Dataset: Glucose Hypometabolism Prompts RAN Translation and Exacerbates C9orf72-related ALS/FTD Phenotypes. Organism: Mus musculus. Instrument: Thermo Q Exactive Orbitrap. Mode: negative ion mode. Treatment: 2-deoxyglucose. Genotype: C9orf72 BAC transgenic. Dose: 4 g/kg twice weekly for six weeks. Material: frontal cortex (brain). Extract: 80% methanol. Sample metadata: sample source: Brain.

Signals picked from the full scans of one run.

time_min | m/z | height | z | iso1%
7.94 | 187.109 | 2.2e5 | - | -
7.94 | 114.024 | 1.6e5 | - | -
7.94 | 310.115 | 6.5e4 | - | -
7.96 | 277.024 | 2.3e5 | - | -
7.96 | 89.036 | 2.0e5 | - | -
7.96 | 89.016 | 1.8e5 | - | -
7.96 | 192.998 | 1.3e5 | - | -
7.96 | 211.009 | 1.2e5 | - | -
7.96 | 290.983 | 7.7e4 | - | -
7.98 | 177.957 | 2.7e5 | - | -
7.98 | 289.985 | 1.7e5 | - | -
7.98 | 269.979 | 1.6e5 | - | -
7.98 | 289.037 | 1.1e5 | - | -
7.98 | 216.013 | 1.0e5 | - | -
7.98 | 215.994 | 7.8e4 | - | -
7.98 | 217.011 | 3.7e4 | - | -
7.98 | 192.002 | 2.7e4 | - | -
8.00 | 300.112 | 5.5e4 | - | -
8.02 | 293.034 | 2.5e5 | - | -
8.02 | 298.989 | 1.4e5 | - | -
8.02 | 925.709 | 1.3e5 | - | -
8.02 | 133.031 | 1.1e5 | - | -
8.02 | 222.011 | 4.2e4 | - | -
8.04 | 287.990 | 3.4e5 | - | -
8.04 | 122.025 | 2.3e5 | - | -
8.04 | 185.012 | 1.6e5 | - | -
8.04 | 135.027 | 1.1e5 | - | -
8.06 | 71.014 | 2.6e5 | - | -
8.06 | 126.998 | 1.7e5 | - | -
8.06 | 262.990 | 1.0e5 | - | -
8.06 | 173.957 | 7.2e4 | - | -
8.06 | 271.975 | 3.6e4 | - | -
8.06 | 248.017 | 3.3e4 | - | -
8.08 | 89.017 | 3.3e5 | - | -
8.08 | 179.955 | 1.2e5 | - | -
8.08 | 186.993 | 7.9e4 | - | -
8.08 | 231.036 | 3.9e4 | - | -
8.08 | 256.995 | 3.8e4 | - | -
8.08 | 385.025 | 3.8e4 | - | -
8.10 | 207.051 | 2.3e5 | - | -
